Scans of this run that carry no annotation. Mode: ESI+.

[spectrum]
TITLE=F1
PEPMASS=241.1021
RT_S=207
ProductMz	RA
83.0878	94
97.0616	82
113.0592	129
136.1163	114
137.0939	90
144.1090	94
145.1028	90
159.0007	86
160.0697	94
163.1125	82
165.0871	106
189.0832	102
194.0583	118
194.1582	78
207.1069	82
207.1413	114
215.0632	78
219.8707	78
222.0774	106
222.1508	129
223.1369	168
223.1666	86
224.2061	98
225.1299	94
225.1494	223
231.0897	121
239.0956	98
241.1045	999

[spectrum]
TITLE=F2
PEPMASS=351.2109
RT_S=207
ProductMz	RA
113.0535	141
123.0912	147
125.0944	239
127.1452	157
129.0775	212
144.1042	157
153.0877	157
171.1288	163
173.0935	168
175.1327	206
184.0727	163
193.1186	299
204.0460	163
211.1332	380
217.1242	168
251.2054	163
255.1631	152
284.0860	152
297.0975	163
302.9373	152
304.2628	190
321.6616	195
331.2014	206
333.2040	168
337.2946	152
349.1648	212
349.1981	440
351.2125	999

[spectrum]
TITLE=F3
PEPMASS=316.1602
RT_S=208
ProductMz	RA
85.0212	199
105.0722	180
107.0492	427
130.0477	512
147.0774	331
149.0605	331
158.0781	343
161.0955	169
171.0793	175
172.1072	265
173.0883	180
183.1013	199
188.1588	175
210.0924	180
211.0744	265
223.0774	229
243.1062	193
253.1497	175
264.1707	193
277.0710	169
277.1008	193
279.1367	999
280.1365	439
297.1499	409
298.1488	241
299.1912	626
300.1949	187
305.1597	235

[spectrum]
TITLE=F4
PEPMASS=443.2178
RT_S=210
ProductMz	RA
103.0651	130
130.0505	118
134.0657	133
151.0764	144
163.1076	126
200.0897	130
205.0515	133
205.1057	130
208.0740	185
209.0864	137
209.1267	130
226.1077	189
237.1077	122
290.1534	122
329.1158	880
330.1209	252
331.1184	118
356.2959	122
357.1986	148
369.2679	126
372.3011	185
378.2886	144
379.0792	133
388.3165	122
398.2529	122
415.0262	148
441.1489	137
443.2201	999

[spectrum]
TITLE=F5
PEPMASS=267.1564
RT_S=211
ProductMz	RA
91.0550	212
93.0677	212
109.1008	94
118.0142	170
122.0270	198
123.0802	94
123.1132	132
125.0965	108
133.0988	151
137.0635	113
144.1042	94
151.1105	160
153.0310	170
155.1073	137
167.1867	151
183.1039	137
184.0753	113
204.0914	122
207.1526	113
209.1149	137
221.0415	113
221.1244	113
235.1274	146
237.0245	132
237.1502	118
248.1717	132
251.1911	141
267.1560	999

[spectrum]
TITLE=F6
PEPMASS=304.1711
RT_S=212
ProductMz	RA
85.0285	124
97.0654	152
109.0862	129
109.1008	147
111.0438	134
113.0594	999
114.0608	143
115.0690	134
116.0323	129
121.0405	189
123.1198	120
127.1092	124
137.0589	207
153.1172	134
162.0206	157
164.1135	124
191.1370	120
210.1529	120
227.0567	129
255.0676	143
269.1984	124
273.1204	157
285.2047	143
286.0933	129
289.0212	120
289.1329	124
296.0445	120
300.9301	184

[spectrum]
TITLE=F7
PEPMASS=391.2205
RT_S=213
ProductMz	RA
99.0798	211
103.0529	178
131.0529	167
145.1005	184
162.0223	265
162.0424	248
167.0375	216
175.1090	173
179.0896	205
196.0833	189
213.1837	221
214.1845	524
256.1057	184
298.2521	184
316.2556	178
316.3088	254
328.2888	178
329.2710	211
329.9688	178
335.1476	194
336.9547	173
346.2742	189
359.1565	178
374.1977	319
384.2380	173
389.1890	270
389.7108	178
391.2221	999

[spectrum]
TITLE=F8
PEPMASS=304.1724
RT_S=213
ProductMz	RA
95.0901	162
113.0596	999
114.0673	216
115.0563	236
121.1020	243
135.0937	169
143.0686	182
161.1146	209
162.0107	162
167.0658	155
167.1456	175
176.1210	283
182.9505	162
187.0705	236
188.1070	230
195.0946	162
207.0669	250
217.0920	216
252.0869	236
257.1873	189
258.2004	236
259.2031	175
269.1714	283
270.1732	162
271.0086	223
287.1528	209
287.2333	189
302.1833	263

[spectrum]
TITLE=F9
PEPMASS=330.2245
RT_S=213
ProductMz	RA
95.0901	692
99.0513	711
109.1030	557
112.0409	557
113.0612	673
145.0813	538
165.0462	653
165.0897	615
167.1250	653
167.1431	731
186.0885	653
187.0868	692
191.1317	538
209.1534	596
211.0780	634
226.1157	557
228.0784	538
228.1055	538
243.0566	577
263.1199	634
285.1524	999
285.2824	538
293.1531	538
312.1889	711
313.0657	749
313.1679	596
319.9532	615
330.2271	884

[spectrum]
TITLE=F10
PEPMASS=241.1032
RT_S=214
ProductMz	RA
101.0593	76
107.0864	115
117.0666	131
123.0825	87
125.0545	104
153.0855	136
153.1298	126
159.1039	136
163.1102	109
165.0847	180
168.0533	131
179.1004	82
181.1183	126
200.1648	164
205.0773	55
208.1345	131
211.0627	120
223.1402	71
231.1143	158
241.1042	999

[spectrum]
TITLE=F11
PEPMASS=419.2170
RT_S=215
ProductMz	RA
116.0282	272
133.0761	321
152.0597	224
169.0901	259
179.0484	349
192.0801	259
193.1593	342
209.0739	300
209.1464	238
211.1679	405
220.1368	224
223.1711	740
241.1772	328
261.0954	238
272.1115	224
272.1575	224
296.1959	272
326.1781	286
330.1100	259
347.2202	217
355.0980	230
366.0072	245
372.2706	217
383.1032	230
383.9495	224
396.9864	217
403.0925	224
419.2229	999

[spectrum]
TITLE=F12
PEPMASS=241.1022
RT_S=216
ProductMz	RA
96.0908	116
105.0353	70
113.0591	124
127.1137	155
135.0773	197
137.0752	135
149.0952	112
161.1649	54
163.0667	93
164.0829	101
183.0999	132
195.1027	132
201.1094	74
205.1226	62
207.1354	77
209.0688	93
213.1050	81
222.1264	124
224.1254	101
225.1450	166
228.0782	151
241.1028	999

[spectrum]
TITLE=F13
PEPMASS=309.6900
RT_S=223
ProductMz	RA
76.0205	138
85.0293	132
127.1091	119
137.0960	183
144.1064	129
150.0596	125
155.1171	100
162.0208	999
162.1108	145
163.0241	145
164.0343	129
176.0824	103
177.0324	109
179.0481	607
185.0870	103
193.1160	109
204.1196	267
209.1501	119
222.1500	116
250.1109	106
250.1793	112
251.1261	106
252.1907	100
266.1322	106
272.1808	167
275.1985	106
293.1724	125
298.2068	122

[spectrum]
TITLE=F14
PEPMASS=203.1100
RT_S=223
ProductMz	RA
93.0695	94
99.0770	97
99.0967	120
116.0515	97
144.0538	138
145.0714	146
146.0710	101
148.1095	82
154.0750	180
156.9704	109
159.1386	64
166.0785	131
174.0868	397
174.9743	116
175.0850	41
183.0660	153
183.0983	97
191.0545	97
195.0998	109
197.1832	112
203.1109	999

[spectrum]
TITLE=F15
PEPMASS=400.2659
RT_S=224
ProductMz	RA
85.0633	101
87.0789	98
93.0675	98
99.0781	128
104.1065	89
127.1045	104
181.0854	104
197.1187	89
197.1537	270
202.1298	86
217.0826	92
255.1402	86
264.1053	89
292.0587	89
303.1515	86
308.1127	116
311.1930	92
323.1841	122
324.1801	116
331.2098	92
337.1694	107
341.1854	95
341.2701	92
349.1995	119
350.1938	95
357.4309	101
398.2500	104
400.2683	999

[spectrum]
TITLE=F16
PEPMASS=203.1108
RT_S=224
ProductMz	RA
91.0612	64
95.0860	121
99.0471	191
99.0805	999
100.9108	89
101.0229	127
111.0436	185
135.0771	153
138.0910	159
141.0838	89
143.0825	280
143.1063	83
153.0897	178
157.1200	140
167.1065	153
169.0921	248
171.0985	299
172.1015	121
172.1485	229
173.0486	146
174.0878	344
183.0955	204
191.0569	115
203.1134	439

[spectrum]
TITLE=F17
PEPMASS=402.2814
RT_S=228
ProductMz	RA
98.0294	69
107.0799	55
121.0495	62
123.0538	61
127.1139	64
145.0488	66
163.1156	66
163.1941	57
181.0860	55
181.1557	71
195.1747	59
197.0523	59
205.1600	64
215.0693	57
227.1712	66
239.1636	55
251.9069	76
268.2358	80
269.2348	74
301.1172	55
315.1943	71
366.2357	57
366.9869	57
367.2096	81
367.2540	62
385.2003	59
400.2735	74
402.2862	999

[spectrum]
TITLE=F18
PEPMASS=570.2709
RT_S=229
ProductMz	RA
95.0863	248
115.0799	229
154.0874	204
157.0493	623
162.0234	204
177.1097	223
203.0882	261
215.1424	223
215.1803	235
233.1593	197
236.0295	204
257.2098	197
258.7868	197
277.1261	999
278.1213	255
293.1707	585
299.1090	884
306.1698	204
357.6996	312
371.1840	204
389.9745	267
450.2743	223
477.8346	216
496.5815	204
497.7183	216
506.5048	204
567.3276	439
568.3857	242

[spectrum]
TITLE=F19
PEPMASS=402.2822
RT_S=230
ProductMz	RA
125.0956	81
145.0478	91
164.0450	86
165.0847	73
171.1030	78
205.1543	76
209.1182	124
213.1113	119
219.1717	73
223.0777	81
223.1767	83
227.1352	81
241.0894	78
277.0813	78
284.1570	76
297.1700	86
315.0989	89
324.9348	89
340.9330	91
345.2747	89
348.1671	73
353.1006	81
365.9767	83
369.2451	81
373.1703	89
384.1562	76
387.2380	101
402.2855	999

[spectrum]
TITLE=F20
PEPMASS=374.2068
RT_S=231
ProductMz	RA
95.0515	47
95.0884	52
101.0635	47
104.0283	58
129.0569	47
144.1022	47
154.0852	56
174.0569	55
179.0549	49
179.1406	53
207.1160	53
243.1224	56
266.1749	78
288.9138	50
295.1838	64
298.2029	88
312.9255	60
318.9323	64
319.0390	53
330.9486	69
342.1845	127
343.1876	55
345.0642	52
348.9558	53
350.9526	55
357.1354	55
372.2791	86
374.2113	999

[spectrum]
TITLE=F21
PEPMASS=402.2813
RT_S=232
ProductMz	RA
85.0656	240
109.1011	240
123.0805	248
125.0992	272
143.1023	256
144.1094	288
162.0693	288
165.1285	280
169.0961	280
175.0699	456
213.1129	264
219.1336	264
233.0897	272
238.9300	272
243.1231	448
245.1374	400
250.0742	248
316.1183	360
317.1672	296
347.9368	272
364.2914	304
366.1868	256
385.2249	616
386.2558	272
387.1987	767
389.8335	256
400.2629	559
402.2874	999

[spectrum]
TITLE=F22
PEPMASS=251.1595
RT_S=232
ProductMz	RA
99.0415	89
121.0649	28
122.0309	66
127.0758	79
131.0781	98
136.1073	98
146.0354	63
151.1011	98
156.8861	136
157.0483	54
157.1232	183
171.1161	66
174.0383	19
190.0816	66
195.1394	60
205.0802	82
205.1202	89
210.8208	76
211.1303	57
219.0921	76
233.1787	85
234.1914	51
234.9539	92
235.1402	41
235.1707	104
241.0894	85
251.1611	999

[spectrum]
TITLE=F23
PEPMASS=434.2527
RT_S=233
ProductMz	RA
107.0741	232
119.0872	209
122.0293	476
133.1006	192
138.0963	209
143.0664	203
147.0430	226
149.0566	192
195.1362	354
213.1481	244
225.0840	209
231.1204	256
233.0530	192
251.1490	192
295.2291	192
296.1103	192
299.1956	209
320.1352	192
333.6913	203
351.9669	238
359.1664	232
378.2464	197
391.1712	203
399.2099	267
405.6556	256
419.2336	273
432.2382	192
434.2525	999

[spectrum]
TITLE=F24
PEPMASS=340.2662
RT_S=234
ProductMz	RA
105.0334	132
109.0718	121
109.1009	103
117.0896	161
131.1056	845
131.1418	125
132.1092	178
134.0265	125
137.1010	100
151.0715	111
161.0590	103
175.0775	118
176.1225	100
189.1477	300
190.1519	200
193.1375	128
209.1901	107
233.1724	132
246.0527	121
247.2020	168
258.1336	107
279.1602	103
293.1702	121
309.1072	114
323.2437	999
324.2462	400
325.2561	146
340.2697	239

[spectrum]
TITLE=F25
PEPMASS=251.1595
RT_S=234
ProductMz	RA
85.0654	182
93.0717	151
95.0843	127
117.0903	297
133.0967	194
153.1001	182
157.1055	236
157.1230	79
159.1213	151
161.0944	151
167.1122	242
169.1237	133
175.1143	48
175.1512	164
180.1385	176
188.9957	97
193.1220	194
204.0746	151
233.1531	85
233.1758	176
233.2321	151
235.1369	103
251.1606	999

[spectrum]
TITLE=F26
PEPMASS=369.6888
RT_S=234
ProductMz	RA
99.0879	195
105.1110	150
119.0877	164
125.0009	145
157.1080	182
161.1045	136
162.0215	486
176.1384	136
179.0492	250
180.0290	141
184.0727	999
184.1701	136
185.0779	209
197.0858	159
209.1613	154
239.1389	209
253.2043	136
275.1585	159
285.2152	136
303.0658	136
313.1292	145
316.2699	141
323.2675	186
335.2899	150
343.9473	159
347.9514	195
353.1715	141
369.6851	177

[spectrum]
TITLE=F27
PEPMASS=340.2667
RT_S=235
ProductMz	RA
99.0793	139
117.0918	172
119.0879	167
122.0266	139
127.1163	129
131.1068	999
132.1108	139
175.0777	129
175.1353	143
179.0632	158
184.0741	268
187.0735	134
189.1459	339
189.1768	163
193.1444	134
225.1469	124
228.0848	134
251.1902	172
275.2812	134
287.1494	124
305.2718	158
319.9501	186
321.1660	124
323.2432	918
323.3825	124
324.2480	253
338.2762	143
340.2658	158

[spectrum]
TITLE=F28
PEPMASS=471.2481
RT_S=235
ProductMz	RA
93.0703	129
105.0356	146
109.1013	199
119.0910	152
149.1316	109
159.1140	152
162.0197	146
173.1276	199
179.0481	999
180.0491	238
181.0416	139
195.1407	251
216.1574	122
221.1516	109
233.1534	129
240.1782	132
261.1012	208
262.1218	165
274.1819	112
275.2009	390
277.1997	112
328.0657	116
341.1172	112
357.1474	546
358.1539	159
455.2622	232
469.2824	169
471.2521	824

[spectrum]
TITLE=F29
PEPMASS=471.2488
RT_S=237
ProductMz	RA
117.0712	220
133.1007	411
147.1157	172
159.1200	354
162.0247	306
167.0406	177
171.0799	215
179.0489	961
189.0329	215
189.1112	177
191.1075	186
206.2058	201
229.1178	201
233.0809	186
261.1097	205
275.1970	416
276.2014	301
309.1487	999
310.1505	464
311.1476	201
311.2124	191
348.0154	177
357.1466	440
358.1496	210
383.2053	177
417.2843	172
425.3100	172
471.2532	760

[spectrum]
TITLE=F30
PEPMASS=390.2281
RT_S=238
ProductMz	RA
93.0739	470
95.0877	518
103.0553	397
107.0850	518
109.1034	891
122.0277	614
134.1053	385
151.1103	999
153.1334	409
169.1210	987
173.0935	397
179.0663	686
184.0735	686
217.0840	433
233.2007	397
245.1422	457
251.1990	891
252.2017	397
269.2115	505
270.2124	590
291.7102	385
310.9457	385
318.9399	602
330.9475	445
355.2829	445
388.1569	409
388.2134	566
390.2339	806

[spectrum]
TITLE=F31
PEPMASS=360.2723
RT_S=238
ProductMz	RA
109.0971	176
125.0949	186
137.0945	176
143.0715	155
145.0819	166
162.0233	404
163.0802	191
164.1526	145
183.1560	155
183.1748	145
191.0636	305
191.1104	150
215.1488	342
235.0705	223
253.9124	160
269.0885	145
283.0878	176
283.1817	166
293.1644	150
301.1492	145
313.9378	290
315.7329	145
330.9366	171
340.2797	238
342.9446	191
349.7231	166
358.1964	191
360.2763	999

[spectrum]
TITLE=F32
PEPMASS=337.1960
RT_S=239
ProductMz	RA
105.0644	109
115.0375	131
127.0761	100
132.0790	113
133.0902	109
135.1104	135
151.1161	126
173.0759	105
175.0754	131
184.0762	122
195.1009	96
199.0231	118
204.0639	105
209.1044	92
211.0643	92
212.2029	196
212.9491	100
272.1254	113
305.1854	109
317.2102	105
320.1476	148
320.1930	153
321.1975	126
321.2415	126
326.1934	122
335.1828	113
335.2144	109
337.1998	999

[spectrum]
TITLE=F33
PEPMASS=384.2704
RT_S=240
ProductMz	RA
85.0288	106
86.0640	120
95.0845	120
99.0496	106
101.0594	113
104.1071	181
116.0262	127
121.1022	250
141.0940	171
144.1022	127
163.1537	120
166.0818	110
167.1014	157
173.1280	120
184.0725	110
185.0861	110
211.1462	130
216.1750	127
226.0742	110
306.9199	130
340.2204	154
341.9453	110
343.3535	110
351.2170	229
355.0346	123
358.1560	110
382.2637	175
384.2723	999

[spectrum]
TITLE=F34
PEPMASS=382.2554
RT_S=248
ProductMz	RA
85.0276	72
86.9305	67
99.0473	78
99.0810	183
107.0492	74
119.0841	72
125.0988	60
127.0666	83
131.0893	74
139.0737	65
149.1342	60
161.1322	74
173.1276	60
175.1526	67
191.1068	76
199.0981	74
204.1313	78
219.1095	74
224.1494	63
285.1814	65
323.0954	65
323.1857	67
327.9496	69
345.1251	74
345.2150	65
348.1889	63
355.1726	72
382.2576	999

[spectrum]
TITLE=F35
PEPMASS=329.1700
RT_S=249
ProductMz	RA
91.0501	239
109.0988	217
113.0550	195
147.1081	195
163.1457	174
168.1048	159
170.1041	152
170.1664	203
177.0699	232
181.0913	166
200.0914	181
212.1906	159
235.1491	166
238.0530	195
257.1842	181
265.1818	210
265.2207	246
271.1234	159
275.1949	188
280.0926	239
284.1031	166
284.1433	159
293.2097	181
294.1360	217
309.2053	181
315.1659	181
327.1785	159
329.1708	999

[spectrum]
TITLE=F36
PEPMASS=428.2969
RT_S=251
ProductMz	RA
95.0534	90
99.0802	79
102.0548	84
113.0954	84
119.0705	100
119.0900	95
133.0991	76
135.1147	79
142.9284	81
145.1079	98
157.0483	76
169.1239	106
173.0965	76
190.1613	76
207.1720	81
211.0783	87
249.1553	92
367.9607	90
373.1797	117
378.2737	84
379.2116	79
380.7994	90
385.2503	79
393.2182	79
409.1971	76
410.9958	98
417.3018	84
428.3001	999

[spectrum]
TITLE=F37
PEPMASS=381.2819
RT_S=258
ProductMz	RA
85.0287	92
86.0620	92
91.0550	101
93.0333	113
99.0891	110
117.0914	179
127.1095	107
131.1066	999
132.1101	116
133.0945	101
135.0777	152
149.1320	110
175.1303	92
187.1170	176
189.1484	152
193.0889	95
205.1579	146
223.1694	253
247.1881	125
251.1884	134
321.0980	98
340.2788	134
346.2968	101
363.1516	107
364.8233	104
379.2047	176
379.2773	107
381.2842	343

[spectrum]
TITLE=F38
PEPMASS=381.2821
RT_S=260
ProductMz	RA
101.0965	62
107.0864	55
113.0593	68
115.0564	55
117.0892	122
131.1072	999
132.1101	134
149.0930	47
175.1288	46
177.1246	49
183.0314	42
189.1449	280
190.1489	55
191.1208	53
194.1501	50
199.0646	52
199.1011	49
224.2302	43
233.1714	62
251.2003	58
256.1187	52
285.2287	53
299.2540	92
309.2248	42
323.1808	61
362.1691	45
379.2090	55
381.2854	154

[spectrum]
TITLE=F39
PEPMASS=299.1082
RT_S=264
ProductMz	RA
83.0515	146
107.0484	999
108.0523	134
109.0592	225
123.0381	183
133.0651	335
135.1190	219
155.0677	189
165.0563	311
167.0992	183
181.1287	171
211.0547	140
215.1128	165
216.1568	183
219.0976	213
225.0716	152
226.1065	231
239.1140	250
263.1682	165
265.1847	165
273.1303	177
279.1932	140
280.1857	146
280.9095	183
281.1365	183
281.1833	195
281.2200	201
299.1087	865

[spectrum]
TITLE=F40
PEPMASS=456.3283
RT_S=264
ProductMz	RA
85.0286	180
91.0557	169
116.0688	199
119.0680	187
133.1057	229
145.0428	175
191.1591	180
211.1704	187
216.1217	169
217.1431	169
228.1294	187
235.1275	193
247.0875	187
261.1529	193
267.0332	169
267.1406	211
268.1375	253
278.2390	199
306.1380	169
307.2331	199
322.1438	180
323.1812	180
356.3108	283
376.1725	169
376.9532	265
435.2889	187
454.3147	199
456.3292	999

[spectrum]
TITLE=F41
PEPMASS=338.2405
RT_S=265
ProductMz	RA
83.0604	175
85.0236	139
97.0928	112
107.0861	121
109.1006	175
110.0533	130
110.0723	300
111.0961	116
123.1152	112
125.0540	121
138.0700	116
156.0336	125
157.0801	112
157.0988	112
169.0559	139
179.1131	211
181.0882	116
201.1486	112
263.1031	125
272.0777	170
275.1643	121
292.2358	157
320.2285	193
321.1183	139
323.2773	170
335.2780	148
336.1902	125
338.2401	999

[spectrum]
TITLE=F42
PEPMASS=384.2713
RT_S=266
ProductMz	RA
85.0265	77
93.0702	94
103.0566	84
107.0881	96
109.0673	94
109.1193	72
121.1023	99
145.0521	77
159.0781	72
178.9851	82
181.1591	82
197.1802	79
204.0767	72
205.1478	72
229.0532	74
231.0823	77
258.8916	92
282.1385	89
283.3004	72
305.2529	89
307.9309	82
328.2662	92
337.2791	92
348.9428	106
349.1995	74
351.2147	129
365.9677	92
384.2715	999

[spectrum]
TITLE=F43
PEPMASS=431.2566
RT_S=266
ProductMz	RA
97.0633	55
144.0991	40
151.1102	50
173.0957	41
177.1250	39
186.0906	43
189.1101	39
193.1118	44
193.9802	41
195.0996	39
210.1554	54
227.1051	44
227.1583	52
255.1784	51
259.1288	39
261.1330	41
265.1711	44
293.1178	47
333.2025	40
351.2120	44
381.2213	43
387.2407	51
396.2630	41
396.9888	48
415.2115	43
429.1356	39
429.2893	61
431.2592	999

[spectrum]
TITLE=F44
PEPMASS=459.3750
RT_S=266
ProductMz	RA
145.0499	379
149.1411	344
164.1515	402
165.1302	390
189.1183	356
197.1159	413
215.0685	367
221.1091	356
228.1258	413
229.0502	344
234.1782	356
237.2189	379
247.1401	402
250.1472	413
261.2585	459
262.1316	402
277.1797	390
338.3037	367
343.1982	448
356.2871	528
356.3134	999
357.3132	482
365.9638	367
393.6825	459
421.3249	505
456.3205	459
457.3014	517
459.3797	712

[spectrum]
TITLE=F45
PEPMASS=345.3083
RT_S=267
ProductMz	RA
92.0639	37
97.0989	38
104.0744	37
109.0739	56
110.8426	34
113.0635	44
120.0044	41
121.1086	37
123.1203	33
146.1171	37
173.1225	36
192.0607	36
199.0421	37
207.1300	37
211.1330	41
226.2086	34
228.1236	42
240.2313	926
241.2357	277
242.2351	58
297.2007	37
301.2000	34
309.1983	38
325.1429	44
325.9981	58
327.1749	46
328.2456	40
345.3110	999

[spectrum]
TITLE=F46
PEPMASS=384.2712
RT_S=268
ProductMz	RA
93.0617	167
97.1058	167
107.0864	229
108.0882	134
117.0558	134
119.0834	139
124.0653	196
148.1268	134
153.0533	134
153.1273	182
163.1508	167
175.1249	163
189.1108	139
193.1164	139
207.1328	163
239.1605	148
241.1232	158
249.1235	158
282.2411	387
305.2539	153
307.9319	172
321.2655	148
333.2763	143
335.9283	172
340.2822	182
341.6539	167
382.2615	263
384.2742	999

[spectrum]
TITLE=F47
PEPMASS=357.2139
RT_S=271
ProductMz	RA
92.0410	78
99.0811	80
103.0550	64
113.0466	66
114.0897	66
118.0902	66
120.0699	83
121.0451	92
139.0523	380
140.0549	76
142.0986	78
155.1275	68
160.0988	416
179.1377	85
183.1393	78
203.1375	104
203.1852	71
210.1245	68
219.1740	999
220.1804	146
240.2327	71
256.2239	71
262.0520	87
264.2390	97
284.2207	64
311.2715	71
340.2310	73
346.1967	66

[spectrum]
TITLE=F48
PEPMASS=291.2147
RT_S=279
ProductMz	RA
81.0636	149
99.0835	464
106.9092	121
113.0593	193
114.0652	127
115.0745	144
117.0902	398
133.0990	127
157.1218	999
161.0995	149
175.1803	204
183.0907	193
207.0755	116
209.0029	133
214.0833	171
215.1613	171
216.1219	193
227.1021	138
231.1384	221
235.1308	144
249.1487	144
254.2556	265
255.2174	127
255.2477	166
272.2296	155
272.2573	254
283.2779	127
291.2175	237

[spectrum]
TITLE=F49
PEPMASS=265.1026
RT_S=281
ProductMz	RA
88.0202	37
109.1030	41
110.1058	70
121.0692	31
135.0521	35
155.1075	51
163.1152	61
165.0898	57
167.0401	59
177.1627	65
184.0728	59
193.1413	45
205.1228	45
214.0891	49
221.1839	33
224.1317	45
229.1028	61
231.1353	39
234.1241	65
246.2214	57
246.9563	45
247.0282	65
247.2067	45
248.1281	51
249.1526	61
249.1864	45
260.0633	39
265.1047	999

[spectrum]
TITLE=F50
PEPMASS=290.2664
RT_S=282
ProductMz	RA
97.1070	32
99.0882	55
113.0608	50
115.0642	32
157.1178	146
173.0509	38
174.0930	35
175.1400	41
195.1006	35
202.0998	38
203.1124	71
232.1333	68
233.1353	35
236.2462	82
237.2238	57
242.2244	46
254.2493	59
255.2536	43
256.1255	33
261.1602	44
263.1302	36
267.0764	33
271.1699	34
272.2590	113
273.2661	41
280.1432	34
282.1701	39
290.2692	999

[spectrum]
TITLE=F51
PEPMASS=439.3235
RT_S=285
ProductMz	RA
101.0959	117
105.0741	132
108.0859	132
117.0922	167
131.1054	999
132.1070	199
145.0979	100
149.1161	203
149.1365	139
175.1298	210
189.1488	213
210.1541	110
211.1355	107
234.1694	114
251.1830	114
252.2193	117
259.1291	110
265.2007	156
267.1176	103
319.1730	100
320.3022	128
366.1777	121
414.7618	103
423.2144	107
433.2550	121
436.3008	110
437.3083	316
439.3199	338

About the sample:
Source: Homo sapiens
Mass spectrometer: maXis
Study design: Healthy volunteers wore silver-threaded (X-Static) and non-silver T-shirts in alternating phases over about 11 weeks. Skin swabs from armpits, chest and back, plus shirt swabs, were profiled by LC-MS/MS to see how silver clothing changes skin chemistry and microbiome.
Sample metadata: material: skin swab, armpit; time: Week 3; method: reverse phase C18, positive ESI, Maxis Impact II; clinical group: healthy
Dataset: Lululemon clothes study
Keywords: clothes, beauty
